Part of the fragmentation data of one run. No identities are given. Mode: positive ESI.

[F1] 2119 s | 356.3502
212.1665:4 268.0060:4 300.2855:3 328.3734:4 338.3176:85 339.3159:100

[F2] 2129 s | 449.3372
123.0374:16 137.0152:9 293.2196:7 308.2786:7 327.2109:12 335.2493:8 364.0485:7 375.3230:12 379.4646:7 389.2175:23 391.2878:16 392.2087:7 393.3258:8 406.0724:11 407.1581:10 431.4135:100 432.2269:37 433.2269:12

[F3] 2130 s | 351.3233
95.0376:7 97.0144:5 109.0392:6 123.0577:8 137.1102:7 151.1173:5 165.2016:7 179.1565:16 207.2643:9 253.2094:8 266.9931:8 291.1489:9 293.1908:12 305.2509:21 309.1595:7 315.2729:10 323.1929:6 333.2627:100

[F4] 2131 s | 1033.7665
379.2458:36 388.8748:28 706.5913:23 809.9302:25 861.5033:30 869.4515:24 904.5923:26 913.5667:44 914.5438:30 948.8608:100 970.5786:79 973.5272:49 977.2300:42 990.6519:45 997.7977:26 998.9686:28 1005.0298:50 1016.0312:27

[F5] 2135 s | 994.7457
277.1936:81 278.1273:37 295.3607:41 296.2268:28 351.4166:38 519.5333:30 535.3857:39 536.4756:37 537.5813:25 628.6756:62 629.6044:72 639.2497:87 646.5529:60 647.5515:100 664.6157:29 793.8946:32 903.5355:33 909.7831:51

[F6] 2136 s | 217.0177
111.0343:10 115.0462:10 130.0562:5 133.0837:4 134.9706:5 155.0664:73 157.0444:66 158.0230:7 161.0976:5 173.1104:100 173.9281:6 175.0229:12 187.1165:5 189.1807:9 199.2252:63 200.2375:12 217.0170:58

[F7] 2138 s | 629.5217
128.9538:7 140.1069:10 363.2744:16 364.2778:16 389.2849:7 431.3355:44 432.3392:100 445.3527:6 475.3980:33 476.4020:57 488.4024:12 501.4109:7 517.3969:23 518.3997:91 544.4628:26 557.4703:9 558.4835:7 629.5182:24

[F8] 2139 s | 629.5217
364.1031:3 431.4258:8 432.3285:17 461.4449:4 462.4050:3 476.4568:7 488.5274:7 517.4323:23 518.4114:100 519.4383:12 543.5978:4 544.4866:18 545.4655:4 571.4800:3 612.4072:8 613.4958:8

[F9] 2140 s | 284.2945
128.8349:10 142.0875:10 186.1029:6 197.1408:7 199.8192:13 202.9833:7 214.2203:8 223.1569:15 224.2290:8 227.0450:7 238.2468:12 239.2039:9 243.1500:6 247.2356:11 249.2963:44 266.2078:73 267.2171:100 268.2168:12

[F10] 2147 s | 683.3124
355.0990:5 429.1085:16 654.1743:3 665.4483:11 666.3517:100

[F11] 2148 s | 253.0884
109.0651:7 111.0893:6 123.1333:7 129.0116:8 137.0345:6 151.0477:5 165.0853:10 169.0094:7 175.0621:12 178.1286:5 192.9627:40 195.1260:12 196.1692:10 207.1416:15 210.9691:47 217.2348:15 235.1368:100 236.2192:11

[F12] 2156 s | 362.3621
125.0674:12 151.1070:20 189.0519:13 204.1263:17 215.1734:19 221.1158:17 223.0919:21 261.1396:21 289.3001:22 305.1519:29 306.3661:25 307.3135:55 317.9418:12 321.2350:22 327.3092:19 334.2917:16 345.3971:100 354.1753:22

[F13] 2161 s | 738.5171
184.0730:100 185.0767:25 186.0773:12 738.5173:10

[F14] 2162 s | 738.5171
184.0590:100 185.0370:27 186.0244:13 378.3441:4 555.5813:4 597.6705:8 720.5845:8

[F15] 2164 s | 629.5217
128.9532:2 340.9474:1 363.2717:2 384.8818:1 431.3354:26 455.1929:1 461.3303:2 475.3982:11 487.3991:3 517.3959:39 543.4587:8 557.4730:1 629.5208:100

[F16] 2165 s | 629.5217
431.4466:16 461.4150:5 475.5207:3 487.4836:6 517.4617:100 518.4976:29 543.5649:13 544.6902:6 611.5919:6 612.5961:6 614.6618:3

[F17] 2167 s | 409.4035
97.0457:5 109.1037:8 123.0388:13 125.0231:5 137.1052:5 151.1442:11 153.1792:4 165.2121:8 191.2323:4 193.2222:11 297.3283:5 343.4242:4 347.3718:4 349.3467:9 351.2500:6 391.4245:100 392.3914:14 400.9061:4

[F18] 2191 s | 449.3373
109.0489:6 193.2351:6 267.3360:5 295.3128:5 333.3503:7 361.3572:5 375.3697:8 377.3710:8 389.2974:18 390.4749:9 391.2073:11 393.2681:10 405.2018:14 407.3544:6 414.7039:7 431.4618:100 432.3863:19 433.2048:13

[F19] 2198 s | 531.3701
295.1340:11 337.2990:10 411.2808:9 443.3157:10 446.1665:8 449.1833:11 457.4030:9 471.2901:24 473.5610:26 474.5540:15 475.3453:15 485.4048:15 487.2102:20 488.3604:25 496.3625:9 503.3962:20 513.3617:100 514.0648:42

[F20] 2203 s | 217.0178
110.9794:9 128.9956:3 130.0179:4 143.1374:4 147.1268:5 155.0403:60 157.0776:50 157.9446:4 161.1476:9 172.9784:100 175.1331:6 199.0726:78 200.0623:19

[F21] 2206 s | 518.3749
361.1919:68 417.2547:100 473.3167:48

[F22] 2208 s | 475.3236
306.1333:5 361.1919:11 362.1958:64 363.1984:100 418.2578:25 419.2610:82 475.3238:20

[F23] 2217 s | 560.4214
473.3932:18 475.1302:5 499.3792:100 500.3899:10 517.3336:72 518.4572:7 542.5858:19 543.6199:9

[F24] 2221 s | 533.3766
149.0417:3 351.4168:3 445.3984:6 459.5216:9 473.4520:100 474.4507:10 475.4074:13 476.2675:3 477.3143:5 488.9438:4 506.4751:4 515.4979:45 516.5309:43 521.7971:4 525.0297:7 525.9603:4

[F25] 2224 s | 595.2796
184.0668:3 239.1529:42 322.0150:29 535.6691:4 577.4992:29 578.2633:100

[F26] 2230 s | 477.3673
137.1604:10 154.9682:8 275.1791:9 323.4005:6 355.3244:6 379.4233:5 392.2461:8 393.2654:5 417.3553:15 418.3043:12 419.4052:11 420.3923:22 421.3767:23 433.0323:13 441.5104:10 450.4478:8 459.4764:100 460.3085:45

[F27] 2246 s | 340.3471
256.2767:3 270.2785:3 305.3259:46 323.3549:100

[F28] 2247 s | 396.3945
95.1155:5 123.1018:9 130.1125:6 222.1204:5 267.2284:7 268.2181:7 277.2030:5 309.2534:7 311.0154:11 312.1792:5 337.3113:5 338.8043:7 350.3901:22 353.2135:5 354.3091:7 366.7287:11 378.3931:100 379.3588:42

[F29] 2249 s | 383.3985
92.0412:46 95.0849:53 104.9711:52 122.0962:46 128.9537:48 181.0000:44 190.2091:44 197.0758:44 250.9055:40 250.9218:42 285.3339:91 286.8313:46 324.3327:100 327.0788:79 355.3733:60

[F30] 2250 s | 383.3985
111.0851:10 135.0510:13 253.2187:19 257.3247:25 291.8119:11 295.2567:18 301.3553:10 305.3044:19 309.2946:17 311.3463:14 323.3132:32 324.2293:22 325.2584:15 327.1660:20 337.3372:24 338.3989:76 355.4380:100 366.3494:59

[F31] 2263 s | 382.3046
99.0437:2 284.3309:12 364.3566:1 382.3049:100

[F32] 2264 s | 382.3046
254.2955:3 268.2699:3 284.2764:100 322.3952:4 354.4398:5 364.3364:32 365.3032:12

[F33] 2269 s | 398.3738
128.9533:87 212.2373:48 288.1931:24 332.7747:26 338.3372:30 340.8829:31 368.3885:100 380.3860:87

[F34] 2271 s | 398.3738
128.0173:9 199.0647:7 272.1779:6 299.1326:93 301.1511:13 310.3419:7 313.0651:14 316.9880:6 335.2906:10 338.2068:26 339.1783:7 340.2199:6 352.3677:21 356.3310:7 362.3180:8 368.4293:26 380.4034:100 381.3109:56

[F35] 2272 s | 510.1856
237.0368:14 238.0547:5 239.0323:12 461.1158:100 461.7205:4 492.5121:7 493.4536:3

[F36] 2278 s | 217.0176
110.9836:8 114.0626:9 115.0094:12 129.0370:6 130.0080:10 149.1094:6 154.9848:96 157.0636:73 157.9098:9 159.1601:7 163.0199:3 171.0987:3 173.0884:59 174.9922:16 175.9585:9 189.1135:4 199.0790:100

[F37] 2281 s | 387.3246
173.0664:7 201.0860:100 202.2122:7 219.1981:9 369.4424:15 370.4127:35

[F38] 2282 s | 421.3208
71.0665:11 127.0246:45 128.1365:39 262.2253:14 263.1902:8 275.3228:18 276.3012:45 277.1631:51 290.2952:6 291.3286:13 294.2216:7 295.1622:14 359.0845:6 361.1959:9 375.6926:13 376.4005:40 385.3574:11 403.3956:100

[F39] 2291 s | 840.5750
184.0941:6 463.4111:6 483.3220:9 484.4485:6 519.4645:6 639.7357:7 641.7139:20 655.6337:31 660.4819:9 742.7809:7 753.7546:9 755.7247:12 780.5520:12 781.6272:16 782.7850:25 806.6263:15 822.7463:100 823.9704:6

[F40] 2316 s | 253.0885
111.1131:9 123.1304:11 125.0843:5 129.0249:6 149.1977:8 151.1713:10 169.0912:12 175.0201:13 177.0163:16 192.9805:55 195.0473:33 196.2296:27 197.0888:10 207.2408:17 211.0128:84 217.2361:22 235.1963:100 236.1812:30

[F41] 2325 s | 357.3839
136.9871:8 207.2532:6 231.0437:4 265.1293:5 269.1585:7 297.1414:13 298.1625:9 301.3314:11 305.2883:6 307.9388:4 312.3382:100 315.3916:7 327.9206:4 328.9436:5 339.2459:39 340.2865:7 341.3015:4 349.3587:8

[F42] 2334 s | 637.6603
312.3803:15 326.3530:100 581.2204:4 619.5988:7 629.2975:5

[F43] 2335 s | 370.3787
146.9622:7 241.1870:5 259.2491:16 268.2403:5 283.3372:3 311.2496:4 326.3999:11 329.0262:9 353.4248:100 354.3465:10 355.1277:43 356.1449:10

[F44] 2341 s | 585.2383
211.1103:21 339.9999:17 567.3427:17 568.2541:100

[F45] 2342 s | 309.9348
93.0247:36 97.1008:87 109.1012:53 111.1154:39 123.1164:47 128.8804:29 128.9524:100 131.0286:32 141.0249:29 156.1378:38 159.0467:34 168.9793:39 198.1854:58 226.2163:81 240.2332:52 267.7853:36 268.2599:50

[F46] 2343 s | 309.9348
95.0526:13 97.1233:9 123.0875:18 137.1301:15 156.1577:12 165.2168:10 170.1306:9 207.1409:10 212.2102:22 226.2510:36 239.2380:18 251.2486:8 252.2090:7 254.2875:36 265.2516:10 268.3365:7 292.2474:100 293.3615:46

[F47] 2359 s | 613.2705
195.0615:18 355.1367:28 356.1365:33 357.1891:24 358.1766:41 436.4025:16 441.3509:24 455.4604:27 472.5068:24 528.4178:34 529.2418:25 539.4104:16 553.5217:38 555.4648:20 561.9165:19 594.7117:32 595.5695:100 596.3589:40

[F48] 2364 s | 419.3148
71.0601:6 85.0304:16 113.1351:3 127.0139:55 141.0464:5 148.9219:15 261.0746:12 275.0929:100 289.0694:9 293.1367:23 419.3086:5

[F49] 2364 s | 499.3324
387.2075:14 443.2701:100 499.3328:15

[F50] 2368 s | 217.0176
90.1042:4 111.0847:8 114.1032:4 129.0674:12 130.0237:8 143.0967:7 151.0170:4 155.1001:60 157.0729:98 157.9916:12 173.1058:78 175.0227:10 185.0434:4 199.1086:100 200.0390:19

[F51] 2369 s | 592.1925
287.1763:11 305.1883:9 412.4318:12 492.2335:9 504.4465:22 505.5224:36 507.2346:17 529.5302:20 530.5686:12 533.5438:11 534.8192:10 536.3073:13 547.5046:9 556.5806:20 573.6554:28 574.6374:100 575.6216:61 582.8666:23

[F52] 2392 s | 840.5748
437.2484:7 438.3082:4 487.5126:2 509.2556:7 510.3508:14 511.4178:6 641.7227:4 655.7267:13 720.6514:2 721.7440:4 753.8500:2 755.6451:5 781.7468:2 782.7225:11 804.7528:7 806.6377:8 822.6459:28 840.5677:100

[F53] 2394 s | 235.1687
135.0845:4 136.9983:11 159.1432:4 161.1638:7 165.1295:4 175.1250:20 179.1164:32 180.1911:3 189.1093:7 190.1482:2 193.0482:47 217.1679:75 218.2396:7 235.1720:100

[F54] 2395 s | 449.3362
153.0562:9 244.1224:14 291.2678:12 313.1662:6 337.2881:6 345.4027:6 361.4157:9 389.3517:7 391.3787:15 393.3052:8 407.3889:5 413.4094:13 421.3290:7 430.8099:13 431.4998:100 432.4046:19 433.1819:6 438.4287:8

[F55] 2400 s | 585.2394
195.1256:4 211.1841:17 267.1678:4 299.3455:21 340.0054:12 445.5046:5 467.4344:4 499.7338:7 503.4485:5 509.3105:5 511.4947:4 525.5728:7 527.3601:7 541.1361:10 549.7371:9 567.3123:35 568.3448:100 576.6025:6

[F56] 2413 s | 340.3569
267.2826:5 268.2307:14 280.2831:5 284.3371:100 296.2264:48 322.3054:13 323.2894:20

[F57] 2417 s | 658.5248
138.0013:5 363.3305:4 475.4277:45 546.4177:100 630.6114:7 640.4090:3 641.4788:5

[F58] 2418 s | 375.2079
263.0829:19 319.1452:78 375.2076:100

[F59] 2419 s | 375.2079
319.1507:100 320.2418:15 357.2691:12 373.3212:3

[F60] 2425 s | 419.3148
85.0562:10 127.0400:35 148.9561:19 275.0968:100 293.1433:13

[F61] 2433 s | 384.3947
90.9541:10 103.0602:7 105.0504:8 117.0575:5 128.9736:4 135.1502:4 145.1723:9 147.0547:4 175.1883:4 293.2636:6 310.3589:40 311.3462:6 321.2487:4 323.3368:100 324.2472:7 325.2769:4 366.3565:35 367.3702:21

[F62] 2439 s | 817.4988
97.1299:5 98.9084:5 120.9656:34 151.1620:5 184.0727:47 195.0033:7 313.2730:88 320.1056:5 349.8654:5 385.2731:66 407.2541:80 433.2313:34 505.2319:100 591.3121:5 817.4939:9

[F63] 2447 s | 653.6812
145.0054:9 326.4071:100 341.1486:13 352.1952:9 367.0634:7 395.3210:8 437.3049:7 511.2473:7 549.4859:15 569.3276:25 579.3298:12 594.6500:10 609.5953:20 622.2127:8 625.5622:9 632.8787:11 635.5938:37 636.5509:48

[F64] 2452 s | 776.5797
183.9677:100 577.5385:9 591.6884:14 610.4782:4 635.5725:4 758.6963:77

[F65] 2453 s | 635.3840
345.1244:18 373.1556:6 401.1870:98 429.2186:9 457.2499:100 523.2607:18 579.3231:32 635.3864:11

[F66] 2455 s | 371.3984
116.9677:14 159.0146:4 195.0357:100 196.0392:7 268.9496:7 310.9963:7 329.0076:10 353.0440:4 355.0726:4

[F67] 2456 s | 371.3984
129.1091:13 147.0441:10 195.0099:21 239.1127:7 241.1855:14 259.1826:43 283.2739:15 287.0787:8 288.8838:6 295.0791:13 311.0002:21 329.0272:55 330.0541:12 336.2745:5 353.2896:45 354.4313:35 355.1576:100 356.1413:21

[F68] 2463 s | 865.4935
124.9374:15 142.9478:7 176.9921:9 198.9742:7 373.2114:4 463.2191:34 481.2289:27 509.2035:47 527.2133:39 537.2547:4 583.2417:5 865.4949:100

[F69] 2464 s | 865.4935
463.2854:49 464.3444:9 509.2854:100 510.3296:18 527.3298:4 847.5524:12 848.5784:5

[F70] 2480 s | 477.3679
181.0898:6 239.1472:6 357.1905:14 365.3047:7 389.3875:12 390.6888:7 414.7256:11 417.1993:8 419.3231:11 421.3020:13 432.3930:12 435.5143:6 441.4789:7 458.2083:7 459.4435:100 460.3864:33 461.3558:8 469.3069:7

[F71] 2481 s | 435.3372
85.0313:26 86.1177:15 127.0434:36 128.1360:37 141.0894:28 142.0848:31 275.1061:21 276.1905:36 277.1539:38 290.1727:27 291.2417:35 293.3626:15 294.2372:18 295.1995:22 309.2502:22 322.9152:40 377.3674:38 417.4209:100

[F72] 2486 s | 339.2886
81.0774:16 83.0482:14 95.0247:28 97.0678:13 109.0866:17 111.0699:13 121.0042:25 123.0684:12 135.0031:20 137.0443:10 149.1052:19 163.0686:15 247.1845:61 255.2555:8 265.2027:100 304.3552:11 321.2363:24 322.2838:24

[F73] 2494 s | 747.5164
91.0535:3 129.0548:3 131.0857:5 145.1008:4 183.1154:3 184.0731:100 185.0766:5 201.1627:3 243.2128:3 266.2852:4 292.3002:5 359.2580:12 364.2597:7 385.2740:23 390.2763:10 607.5096:6

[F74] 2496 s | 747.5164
184.0731:100 185.0767:14 463.2205:4

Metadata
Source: Homo sapiens
Mass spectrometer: LTQ Orbitrap Velos
Preparation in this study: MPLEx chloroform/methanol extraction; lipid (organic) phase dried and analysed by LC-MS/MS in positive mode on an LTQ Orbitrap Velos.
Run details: treatment: icMERS-CoV infection; material: Calu-3 2B4 cells; method: lipidomics, positive mode; time: 0 hours
Project: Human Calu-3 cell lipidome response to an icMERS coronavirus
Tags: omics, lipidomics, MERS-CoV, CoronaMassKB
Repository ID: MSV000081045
